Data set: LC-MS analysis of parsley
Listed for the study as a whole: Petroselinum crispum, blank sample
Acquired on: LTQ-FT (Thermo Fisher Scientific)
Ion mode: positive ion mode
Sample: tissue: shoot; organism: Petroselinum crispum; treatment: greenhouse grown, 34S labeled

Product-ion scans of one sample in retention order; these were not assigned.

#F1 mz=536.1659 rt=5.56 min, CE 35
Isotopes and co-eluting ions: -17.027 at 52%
  520.357 <11>
  519.021 <86>
  518.248 <11>
  516.011 <1>
  502.909 <64>
  493.327 <3>
  491.203 <1>
  476.461 <5>
  465.541 <1>
  455.863 <2>
  450.397 <1>
  423.777 <9>
  381.348 <2>
  311.802 <2>
  298.716 <8>
  296.930 <3>
  281.124 <100>
  267.165 <2>
  265.090 <2>
  255.162 <2>
  233.183 <2>

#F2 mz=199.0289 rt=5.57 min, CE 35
  181.104 <42>
  180.200 <13>
  163.041 <20>
  157.946 <59>
  156.156 <13>
  135.034 <11>
  128.095 <24>
  125.036 <22>
  121.029 <50>
  113.997 <29>
  110.989 <46>
  110.002 <12>
  108.943 <14>
  107.031 <56>
  100.072 <27>
  97.065 <83>
  94.878 <49>
  92.955 <31>
  85.964 <15>
  84.902 <12>
  83.938 <11>
  82.900 <100>
  80.940 <49>
  78.915 <23>
  71.976 <21>
  70.982 <14>
  69.006 <43>
  66.982 <12>

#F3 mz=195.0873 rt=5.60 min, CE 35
  180.046 <2>
  177.014 <25>
  167.090 <3>
  163.083 <1>
  153.893 <3>
  152.889 <2>
  151.126 <4>
  149.094 <3>
  138.051 <100>
  136.928 <1>
  134.996 <1>
  133.053 <14>
  121.114 <2>
  110.029 <1>
  88.922 <9>

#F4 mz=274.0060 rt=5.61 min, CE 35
  257.103 <9>
  256.111 <100>
  252.988 <24>
  246.092 <32>
  244.787 <5>
  237.884 <18>
  232.872 <74>
  232.220 <12>
  230.845 <50>
  229.917 <31>
  228.865 <5>
  228.158 <47>
  214.975 <59>
  214.089 <8>
  206.136 <11>
  202.998 <23>
  191.245 <11>
  188.176 <16>
  186.775 <5>
  174.960 <23>
  171.994 <7>
  170.887 <6>
  168.871 <9>
  153.887 <16>
  130.004 <5>
  121.055 <9>
  116.906 <5>
  107.004 <8>

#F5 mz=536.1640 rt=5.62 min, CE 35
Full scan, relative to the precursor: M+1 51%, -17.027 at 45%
  521.211 <2>
  520.179 <10>
  518.944 <100>
  518.189 <17>
  507.927 <1>
  503.170 <36>
  502.535 <36>
  489.976 <2>
  476.537 <1>
  451.131 <1>
  424.054 <6>
  414.963 <5>
  377.854 <1>
  312.940 <7>
  311.896 <4>
  288.024 <2>
  282.051 <2>
  281.153 <87>
  266.113 <1>
  265.221 <2>
  246.801 <1>

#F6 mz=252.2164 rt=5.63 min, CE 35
  238.110 <2>
  235.121 <9>
  234.083 <29>
  228.989 <6>
  224.281 <4>
  210.898 <28>
  210.100 <5>
  207.955 <4>
  207.015 <100>
  205.883 <6>
  204.099 <1>
  192.141 <3>
  190.137 <2>
  185.048 <2>
  179.057 <3>
  174.038 <2>
  173.051 <2>
  171.889 <5>
  168.046 <4>
  151.013 <8>
  139.957 <2>
  133.107 <2>
  132.109 <1>
  118.051 <4>
  116.916 <1>
  102.012 <1>
  99.078 <1>
  88.878 <2>

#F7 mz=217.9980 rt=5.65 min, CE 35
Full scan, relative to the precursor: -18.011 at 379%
  202.916 <10>
  201.997 <46>
  201.018 <17>
  199.926 <100>
  197.143 <8>
  194.833 <5>
  189.914 <10>
  189.171 <10>
  187.071 <3>
  186.051 <2>
  185.229 <2>
  176.958 <75>
  176.107 <11>
  174.972 <4>
  174.084 <12>
  171.995 <51>
  157.837 <4>
  157.177 <2>
  147.937 <2>
  147.016 <7>
  144.057 <2>
  139.984 <2>
  138.915 <2>
  133.168 <4>
  128.082 <2>
  121.075 <2>
  109.028 <2>
  101.020 <2>

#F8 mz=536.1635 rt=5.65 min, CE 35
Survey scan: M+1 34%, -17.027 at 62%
  526.787 <2>
  520.418 <4>
  518.990 <80>
  518.369 <26>
  507.533 <1>
  502.928 <43>
  477.968 <1>
  455.010 <1>
  423.913 <7>
  415.136 <3>
  375.785 <1>
  341.045 <4>
  336.320 <2>
  311.890 <1>
  298.770 <8>
  297.018 <1>
  294.033 <3>
  281.027 <100>
  268.131 <1>
  267.079 <1>
  221.150 <2>

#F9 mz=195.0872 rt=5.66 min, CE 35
  182.942 <1>
  177.098 <22>
  167.068 <3>
  163.133 <2>
  153.906 <3>
  153.068 <2>
  151.044 <5>
  148.967 <2>
  139.021 <1>
  137.988 <100>
  133.037 <10>
  123.861 <1>
  109.932 <1>
  107.087 <1>
  89.015 <10>

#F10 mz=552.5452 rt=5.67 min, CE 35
  543.093 <14>
  536.448 <13>
  535.674 <44>
  535.032 <100>
  533.486 <17>
  510.703 <25>
  509.498 <15>
  506.655 <24>
  493.329 <8>
  479.575 <13>
  408.794 <13>
  385.065 <19>
  283.229 <12>

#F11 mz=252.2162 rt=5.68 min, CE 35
  235.118 <7>
  233.909 <16>
  225.203 <2>
  224.098 <7>
  211.020 <27>
  209.233 <2>
  207.204 <100>
  206.065 <1>
  204.124 <2>
  197.924 <2>
  193.118 <2>
  184.109 <2>
  178.031 <1>
  176.003 <4>
  174.881 <2>
  172.019 <5>
  162.021 <1>
  150.932 <5>
  133.833 <1>

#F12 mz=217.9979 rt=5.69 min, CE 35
  203.001 <14>
  201.980 <59>
  201.040 <10>
  199.947 <100>
  194.939 <5>
  190.076 <10>
  189.240 <4>
  187.944 <3>
  176.964 <83>
  176.137 <13>
  175.121 <7>
  174.000 <21>
  172.967 <13>
  171.853 <47>
  162.075 <3>
  158.157 <5>
  156.961 <4>
  147.032 <2>
  145.025 <2>
  138.835 <3>
  132.920 <4>
  130.994 <2>
  127.993 <4>
  126.906 <2>
  120.917 <2>
  116.918 <3>
  111.040 <3>
  106.976 <3>

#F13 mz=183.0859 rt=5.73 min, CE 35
  164.903 <15>
  159.878 <1>
  154.979 <1>
  146.992 <8>
  141.855 <100>
  128.937 <1>
  123.065 <2>
  104.933 <2>

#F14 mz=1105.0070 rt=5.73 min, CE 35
  1087.003 <38>
  1045.298 <59>
  987.301 <100>

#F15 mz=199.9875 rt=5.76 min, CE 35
  182.106 <2>
  181.189 <2>
  176.815 <2>
  158.860 <100>
  110.962 <1>

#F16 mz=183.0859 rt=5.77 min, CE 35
  165.054 <16>
  147.032 <9>
  141.866 <100>
  129.043 <1>
  122.979 <2>
  105.030 <1>

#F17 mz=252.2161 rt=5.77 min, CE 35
  236.277 <2>
  235.078 <7>
  234.045 <24>
  228.881 <8>
  224.133 <3>
  210.887 <33>
  209.136 <4>
  207.050 <100>
  196.237 <7>
  192.165 <3>
  187.901 <3>
  186.241 <1>
  184.166 <1>
  182.153 <2>
  180.087 <1>
  179.155 <2>
  176.073 <3>
  174.948 <1>
  174.125 <4>
  171.983 <3>
  169.003 <3>
  158.143 <1>
  151.111 <3>
  132.996 <6>
  124.162 <1>
  119.897 <2>
  116.029 <1>
  86.895 <1>

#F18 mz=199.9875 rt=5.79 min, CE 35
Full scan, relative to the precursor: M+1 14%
  181.997 <3>
  158.983 <100>
  83.037 <1>

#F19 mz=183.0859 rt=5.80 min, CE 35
  164.949 <16>
  146.990 <10>
  141.852 <100>
  129.001 <2>
  123.061 <2>

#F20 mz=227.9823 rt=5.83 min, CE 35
  211.179 <1>
  210.098 <3>
  209.253 <3>
  193.034 <2>
  191.238 <2>
  186.901 <100>
  181.855 <1>
  175.123 <1>
  169.088 <1>

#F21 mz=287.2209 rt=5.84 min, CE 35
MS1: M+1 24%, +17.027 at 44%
  270.118 <7>
  269.238 <100>
  267.048 <8>
  263.289 <7>
  259.032 <15>
  245.898 <29>
  243.177 <7>
  240.968 <12>
  231.139 <6>
  227.132 <16>
  224.975 <33>
  223.788 <6>
  222.957 <29>
  214.891 <9>
  203.070 <93>
  199.206 <6>
  197.111 <7>
  191.103 <9>
  187.196 <10>
  176.963 <7>
  175.950 <7>
  174.965 <29>
  171.956 <7>
  171.203 <10>
  163.189 <6>
  161.157 <6>
  110.928 <14>
  98.937 <7>

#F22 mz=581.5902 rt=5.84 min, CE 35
  565.461 <73>
  564.153 <57>
  563.430 <100>
  552.473 <47>
  535.974 <52>
  534.976 <25>
  519.486 <28>
  509.712 <32>
  501.993 <37>
  463.086 <45>
  331.233 <33>
  281.126 <51>

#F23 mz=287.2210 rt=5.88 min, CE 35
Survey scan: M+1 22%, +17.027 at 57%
  269.186 <29>
  263.813 <5>
  259.024 <8>
  245.908 <25>
  245.098 <7>
  243.104 <10>
  241.117 <15>
  231.168 <5>
  227.079 <8>
  224.979 <12>
  224.145 <4>
  222.081 <4>
  214.984 <5>
  211.072 <8>
  208.970 <5>
  202.959 <100>
  201.165 <15>
  199.054 <6>
  197.121 <8>
  189.981 <5>
  189.221 <5>
  186.865 <14>
  176.118 <10>
  175.036 <12>
  160.884 <6>
  136.963 <5>
  111.028 <7>
  94.904 <4>

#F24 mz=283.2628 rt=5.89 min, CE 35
  267.078 <8>
  265.989 <4>
  265.164 <100>
  255.054 <10>
  247.175 <35>
  241.831 <18>
  241.036 <5>
  239.135 <13>
  236.974 <47>
  225.139 <8>
  223.223 <4>
  213.165 <11>
  177.131 <10>
  165.114 <4>
  163.092 <5>
  151.082 <5>
  149.148 <11>
  143.056 <5>
  137.150 <6>
  134.965 <13>
  132.967 <14>
  124.997 <3>
  123.042 <5>
  121.053 <7>
  109.004 <18>
  94.962 <12>
  92.985 <5>
  89.039 <10>

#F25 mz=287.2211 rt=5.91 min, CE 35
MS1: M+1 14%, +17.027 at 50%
  279.893 <7>
  269.020 <100>
  259.309 <15>
  257.200 <4>
  246.009 <13>
  245.009 <6>
  243.215 <7>
  240.993 <11>
  231.180 <6>
  227.063 <13>
  224.986 <29>
  223.034 <25>
  217.195 <9>
  215.014 <9>
  209.155 <3>
  206.999 <7>
  203.189 <81>
  201.123 <4>
  199.198 <10>
  188.886 <10>
  187.001 <5>
  174.905 <15>
  161.001 <13>
  153.034 <5>
  149.005 <6>
  146.032 <3>
  137.030 <4>
  85.045 <4>

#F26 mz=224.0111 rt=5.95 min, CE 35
  208.076 <7>
  207.076 <23>
  206.108 <8>
  205.040 <2>
  200.779 <4>
  195.994 <2>
  195.061 <2>
  182.834 <100>
  180.088 <1>
  179.126 <2>
  178.086 <6>
  165.047 <2>
  153.959 <1>
  153.009 <2>
  146.011 <1>

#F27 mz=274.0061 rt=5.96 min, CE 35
  257.967 <8>
  256.114 <100>
  255.317 <89>
  253.306 <14>
  250.981 <11>
  246.933 <8>
  246.144 <43>
  244.986 <14>
  232.830 <49>
  232.066 <23>
  229.860 <12>
  227.899 <61>
  217.024 <27>
  215.096 <8>
  213.116 <40>
  212.105 <5>
  210.792 <7>
  203.048 <5>
  202.204 <8>
  201.179 <13>
  185.157 <18>
  176.022 <8>
  172.904 <11>
  146.128 <8>
  135.015 <16>
  115.865 <15>

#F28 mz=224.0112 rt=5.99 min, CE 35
  210.235 <1>
  208.108 <7>
  207.078 <24>
  206.034 <5>
  205.033 <2>
  203.902 <1>
  200.769 <8>
  194.974 <1>
  182.889 <100>
  179.949 <2>
  178.132 <4>
  152.962 <1>
  145.144 <1>

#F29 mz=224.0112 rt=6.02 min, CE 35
  208.142 <9>
  207.136 <33>
  206.183 <8>
  205.003 <2>
  195.131 <2>
  193.070 <1>
  182.855 <100>
  180.101 <1>
  179.057 <2>
  178.002 <4>
  177.161 <2>
  165.119 <1>
  164.026 <2>
  153.031 <4>
  152.105 <2>
  72.073 <2>

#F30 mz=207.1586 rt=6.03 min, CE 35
  188.987 <45>
  178.997 <3>
  177.059 <1>
  176.092 <3>
  171.133 <1>
  165.936 <3>
  165.009 <1>
  162.861 <2>
  160.950 <5>
  151.059 <100>
  149.049 <1>
  147.003 <9>
  145.041 <31>
  137.045 <1>
  133.064 <47>
  128.995 <7>
  121.128 <2>
  119.034 <2>
  106.954 <2>
  100.953 <1>
  97.125 <1>
  88.971 <17>

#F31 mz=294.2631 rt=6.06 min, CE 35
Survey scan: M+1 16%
  276.119 <5>
  252.807 <4>
  249.054 <100>
  173.119 <2>

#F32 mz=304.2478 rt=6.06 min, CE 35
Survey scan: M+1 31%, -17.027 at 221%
  294.845 <6>
  289.940 <4>
  286.964 <47>
  286.204 <67>
  285.003 <2>
  284.260 <7>
  283.292 <7>
  281.732 <6>
  280.848 <31>
  263.960 <19>
  262.972 <100>
  258.983 <27>
  257.953 <8>
  248.118 <4>
  246.197 <6>
  244.880 <7>
  235.105 <2>
  229.956 <4>
  224.956 <4>
  219.225 <8>
  217.938 <4>
  205.128 <2>
  202.021 <5>
  199.257 <5>
  191.087 <2>
  186.993 <2>
  177.968 <2>
  112.006 <2>

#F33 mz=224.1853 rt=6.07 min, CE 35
  208.124 <7>
  207.033 <54>
  206.143 <5>
  200.798 <8>
  196.136 <2>
  194.035 <1>
  182.913 <100>
  180.181 <1>
  177.971 <5>

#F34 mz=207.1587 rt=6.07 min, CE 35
  189.070 <46>
  185.935 <1>
  179.013 <4>
  177.007 <3>
  176.106 <2>
  165.956 <3>
  163.049 <3>
  160.908 <5>
  151.015 <100>
  149.016 <2>
  146.956 <10>
  145.054 <29>
  137.098 <2>
  133.013 <52>
  128.912 <5>
  123.029 <2>
  118.834 <3>
  111.045 <2>
  88.966 <21>
  82.928 <1>
  68.965 <2>

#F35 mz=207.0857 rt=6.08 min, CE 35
  191.987 <3>
  188.999 <52>
  179.031 <6>
  178.195 <1>
  177.087 <3>
  176.061 <8>
  174.937 <1>
  165.920 <2>
  164.989 <2>
  163.052 <3>
  160.949 <4>
  151.054 <100>
  149.031 <2>
  147.040 <6>
  145.059 <34>
  137.017 <2>
  132.945 <51>
  128.925 <8>
  122.951 <2>
  119.067 <3>
  110.948 <2>
  106.929 <2>
  100.914 <2>
  94.917 <1>
  89.018 <20>
  83.028 <1>
  68.884 <2>

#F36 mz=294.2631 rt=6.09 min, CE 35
  276.050 <5>
  252.939 <4>
  248.981 <100>
  173.142 <2>

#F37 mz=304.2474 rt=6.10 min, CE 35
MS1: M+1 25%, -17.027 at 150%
  295.762 <3>
  292.297 <3>
  290.098 <1>
  286.928 <67>
  286.064 <30>
  280.781 <24>
  276.923 <2>
  276.023 <2>
  263.910 <21>
  262.771 <100>
  260.755 <1>
  258.941 <18>
  257.921 <1>
  245.993 <3>
  244.030 <2>
  243.136 <4>
  240.979 <3>
  235.089 <1>
  234.028 <1>
  229.200 <1>
  220.118 <2>
  218.856 <3>
  215.935 <2>
  201.939 <2>
  199.153 <2>
  191.247 <2>
  171.848 <1>
  110.998 <3>

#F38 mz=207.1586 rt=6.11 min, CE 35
  191.972 <1>
  191.005 <1>
  189.045 <47>
  179.049 <5>
  177.068 <2>
  176.012 <2>
  171.077 <1>
  165.891 <3>
  165.096 <3>
  163.009 <2>
  160.947 <5>
  151.026 <100>
  149.066 <2>
  147.057 <9>
  145.037 <39>
  137.097 <1>
  135.089 <2>
  133.012 <51>
  128.909 <9>
  123.007 <2>
  118.930 <1>
  106.911 <1>
  100.997 <1>
  99.036 <2>
  88.988 <24>
  68.951 <3>

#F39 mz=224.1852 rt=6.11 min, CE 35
  208.098 <6>
  207.197 <65>
  200.831 <8>
  196.066 <2>
  182.927 <100>
  179.929 <2>
  178.041 <6>

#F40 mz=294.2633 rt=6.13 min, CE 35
  276.100 <4>
  252.944 <3>
  249.016 <100>

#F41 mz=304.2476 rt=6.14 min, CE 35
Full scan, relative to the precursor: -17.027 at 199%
  286.956 <44>
  286.113 <31>
  283.334 <3>
  280.850 <30>
  276.905 <3>
  275.955 <3>
  267.777 <8>
  263.849 <10>
  262.894 <100>
  258.920 <15>
  257.965 <8>
  255.971 <3>
  255.090 <1>
  244.838 <5>
  244.015 <2>
  241.018 <2>
  236.951 <1>
  232.108 <2>
  219.016 <2>
  203.181 <4>
  199.119 <4>
  187.180 <2>
  171.058 <1>
  164.986 <3>
  137.853 <2>

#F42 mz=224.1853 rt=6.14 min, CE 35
  208.086 <6>
  207.058 <73>
  206.012 <5>
  200.875 <9>
  196.131 <2>
  193.056 <1>
  182.921 <100>
  177.962 <4>
  165.060 <2>

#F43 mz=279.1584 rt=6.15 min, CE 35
  275.012 <1>
  269.867 <8>
  262.248 <3>
  261.019 <30>
  250.927 <1>
  249.244 <3>
  243.061 <9>
  238.087 <8>
  235.189 <3>
  232.980 <14>
  223.199 <8>
  219.245 <4>
  206.975 <3>
  204.839 <100>
  201.030 <4>
  195.083 <3>
  193.029 <2>
  191.024 <2>
  174.952 <2>
  169.156 <2>
  166.989 <10>
  165.030 <1>
  162.964 <2>
  148.958 <35>
  146.910 <4>
  103.000 <2>
  87.074 <2>
  85.006 <2>

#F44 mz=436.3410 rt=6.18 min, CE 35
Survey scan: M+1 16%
  419.174 <2>
  408.002 <2>
  401.243 <2>
  396.128 <1>
  391.866 <100>
  324.813 <3>
  279.689 <2>
  179.126 <2>

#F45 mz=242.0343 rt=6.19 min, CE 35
  224.163 <55>
  223.052 <20>
  219.146 <4>
  215.025 <3>
  213.037 <5>
  205.084 <10>
  201.043 <100>
  198.096 <3>
  196.044 <26>
  182.017 <15>
  174.024 <5>
  155.031 <5>
  154.198 <10>
  152.198 <2>
  148.876 <3>
  143.058 <3>
  138.992 <4>
  130.041 <9>
  120.993 <8>
  118.048 <4>
  115.016 <5>
  109.059 <3>
  98.074 <3>
  70.980 <5>

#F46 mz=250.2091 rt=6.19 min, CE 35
  238.082 <7>
  234.140 <6>
  232.916 <22>
  232.068 <44>
  222.133 <14>
  208.964 <100>
  208.266 <14>
  207.154 <14>
  206.176 <3>
  204.837 <2>
  203.962 <37>
  201.849 <5>
  194.147 <7>
  192.996 <7>
  180.095 <10>
  176.089 <4>
  174.121 <81>
  170.155 <5>
  164.091 <3>
  136.050 <38>
  134.934 <3>
  132.114 <2>
  118.104 <11>
  115.963 <25>
  115.084 <16>
  114.026 <9>
  109.990 <3>
  99.950 <4>

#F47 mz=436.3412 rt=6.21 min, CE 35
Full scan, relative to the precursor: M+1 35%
  421.227 <2>
  412.035 <2>
  401.216 <2>
  395.938 <6>
  394.956 <2>
  392.016 <100>
  391.384 <31>
  378.712 <3>
  374.432 <1>
  338.895 <2>
  234.774 <2>
  193.097 <2>
  149.939 <2>

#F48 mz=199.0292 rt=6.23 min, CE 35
  180.976 <41>
  180.101 <16>
  163.100 <12>
  158.011 <68>
  156.095 <10>
  139.024 <17>
  128.080 <17>
  125.020 <31>
  122.068 <11>
  120.977 <52>
  113.957 <36>
  111.003 <40>
  109.056 <11>
  107.002 <54>
  100.023 <39>
  97.073 <82>
  94.984 <43>
  92.963 <46>
  85.945 <23>
  84.897 <11>
  83.966 <16>
  82.997 <100>
  81.011 <66>
  78.981 <21>
  71.991 <23>
  70.993 <12>
  68.963 <43>
  66.943 <16>

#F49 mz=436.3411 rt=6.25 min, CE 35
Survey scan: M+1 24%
  420.193 <2>
  419.159 <10>
  418.210 <5>
  395.947 <3>
  392.185 <100>
  390.697 <14>
  381.405 <2>
  378.285 <3>
  362.366 <5>
  339.904 <2>
  309.103 <3>
  308.142 <5>
  292.839 <1>
  280.344 <2>
  258.065 <3>
  215.209 <1>
  166.985 <3>
  148.951 <1>
  147.048 <1>

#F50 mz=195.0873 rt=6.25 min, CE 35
  177.074 <17>
  166.959 <2>
  163.139 <2>
  152.923 <2>
  150.970 <4>
  149.109 <2>
  138.019 <100>
  133.029 <7>
  110.007 <1>
  107.075 <2>
  89.001 <9>

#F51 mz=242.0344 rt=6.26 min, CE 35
  229.848 <5>
  225.065 <14>
  224.045 <44>
  223.127 <30>
  214.030 <5>
  212.994 <5>
  207.144 <7>
  200.943 <100>
  198.024 <10>
  196.986 <5>
  196.162 <24>
  194.926 <3>
  184.158 <7>
  182.042 <23>
  180.919 <6>
  174.000 <3>
  173.039 <2>
  169.131 <9>
  155.042 <3>
  153.924 <11>
  146.060 <3>
  135.003 <4>
  128.047 <7>
  121.904 <4>
  108.870 <6>
  106.084 <11>
  96.931 <2>
  84.979 <2>
